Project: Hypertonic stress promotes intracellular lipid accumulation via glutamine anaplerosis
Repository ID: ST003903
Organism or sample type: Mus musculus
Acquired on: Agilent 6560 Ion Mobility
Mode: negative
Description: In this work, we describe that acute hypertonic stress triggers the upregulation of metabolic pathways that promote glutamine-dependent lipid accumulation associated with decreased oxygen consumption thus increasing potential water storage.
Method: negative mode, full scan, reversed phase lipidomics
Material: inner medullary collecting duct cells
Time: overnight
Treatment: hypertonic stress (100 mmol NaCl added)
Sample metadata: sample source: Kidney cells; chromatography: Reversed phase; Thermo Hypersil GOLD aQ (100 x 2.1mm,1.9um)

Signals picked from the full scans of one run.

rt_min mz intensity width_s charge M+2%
13.22 852.6038 1.2e4 8 - -
13.22 1664.1764 1.1e4 4 1 69
13.22 1419.0936 9.9e3 14 - -
13.22 1517.0893 9.8e3 5 - -
13.24 1462.8759 1.7e4 7 1 47
13.24 834.5723 1.7e4 5 - -
13.24 1602.1521 1.5e4 6 1 57
13.25 1647.1413 2.0e4 6 1 -
13.25 640.6244 1.9e4 10 1 -
13.25 1588.1512 1.5e4 6 1 -
13.27 1641.1817 2.8e4 7 - -
13.27 846.5500 1.0e4 6 - -
13.29 886.6065 2.2e4 10 - -
13.29 860.5897 1.8e4 12 - -
13.29 796.5503 1.6e4 11 - -
13.30 690.5071 1.4e4 8 1 -
13.30 185.1180 1.3e4 6 - -
13.30 185.3659 1.1e4 9 - -
13.30 184.8728 8.2e3 5 - -
13.32 194.8350 2.0e4 7 2 -
13.32 1633.1442 1.9e4 24 1 41
13.34 194.5827 2.0e4 8 - -
13.34 195.0869 1.4e4 8 2 -
13.34 194.3306 1.3e4 8 - -
13.34 201.6682 1.2e4 9 - -
13.35 201.1580 1.9e4 8 - -
13.35 201.4129 1.8e4 8 - -
13.35 1450.0830 1.4e4 8 1 -
13.35 172.9441 9.8e3 6 - -
13.35 173.1846 9.7e3 6 - -
13.35 200.9025 9.7e3 9 - -
13.37 1434.0682 2.0e4 9 1 43
13.37 179.4814 1.3e4 7 - -
13.37 179.2367 1.2e4 8 - -
13.37 179.7253 9.6e3 6 - -
13.37 178.9928 8.1e3 10 - -
13.38 654.5311 2.6e4 9 1 -
13.38 784.5117 1.6e4 10 1 -
13.38 185.8614 1.0e4 10 - -
13.38 207.8138 1.0e4 8 - -
13.38 185.6135 1.0e4 11 - -
13.38 208.0719 9.3e3 9 - -
13.40 1460.0856 2.7e4 13 1 44
13.40 1493.0836 1.1e4 6 - -
13.40 239.0592 8.6e3 6 - -
13.42 772.5846 1.6e4 6 1 -
13.42 1658.1521 1.1e4 12 1 77
13.42 638.5367 1.0e4 7 1 -
13.43 1675.1690 2.3e4 7 1 60
13.43 144.9917 1.1e4 7 - -
13.43 1519.1031 1.1e4 7 - -
13.43 1488.1035 1.1e4 10 1 -
13.43 1473.1214 1.1e4 7 1 46
13.43 635.5964 9.4e3 30 1 -
13.43 173.0452 9.1e3 10 - -
13.43 162.9821 8.4e3 6 - -
13.45 827.6189 1.6e4 6 1 -
13.45 785.5768 1.1e4 13 - -
13.45 129.0189 9.3e3 12 - -
13.45 117.0188 7.9e3 14 - -
13.47 1494.0907 2.1e4 8 1 -
13.47 1238.0400 1.1e4 9 1 -
13.47 1250.0390 8.7e3 8 1 -
13.48 106.6749 1.0e4 7 - -
13.48 1264.0549 1.0e4 8 1 -
13.50 1314.0886 2.9e4 10 1 45
13.50 106.4753 1.3e4 7 - -
13.50 593.5277 9.5e3 11 - -
13.50 111.6973 7.9e3 6 - -
13.52 1390.1248 2.3e4 10 1 102
13.52 1102.0486 1.3e4 8 1 35
13.53 624.5207 1.7e4 10 1 -
13.53 1252.0528 1.1e4 9 1 -
13.55 860.7697 3.0e4 8 1 -
13.55 834.7549 2.1e4 9 1 26
13.55 1324.0787 8.5e3 7 1 -
13.57 1344.0837 2.7e4 7 1 42
13.57 772.5517 2.5e4 13 1 -
13.57 1416.1374 2.2e4 9 1 49
13.57 1364.1013 2.1e4 8 1 -
13.57 1468.0791 1.3e4 15 1 -
13.58 1485.1083 1.8e4 9 - -
13.58 1441.1049 1.3e4 13 1 57
13.58 688.5257 1.1e4 18 - -
13.60 843.5993 2.1e4 7 - -
13.60 1514.0909 1.7e4 5 1 -
13.60 1110.0352 1.2e4 13 1 -
13.60 1615.1228 8.0e3 7 - -
13.63 1321.0829 2.2e4 19 1 26
13.63 820.5580 1.7e4 5 - -
13.63 957.5673 1.5e4 11 1 -
13.63 817.5909 1.4e4 10 - -
13.63 1679.1312 1.2e4 8 1 61
13.63 1450.8756 1.1e4 9 1 -
13.63 622.5243 9.2e3 8 - -
13.63 185.0277 8.4e3 14 - -
13.65 1550.1574 2.0e4 42 - -
13.65 826.5699 1.7e4 13 - -
13.65 869.6117 8.6e3 8 - -
13.67 1578.1039 2.1e4 13 1 -
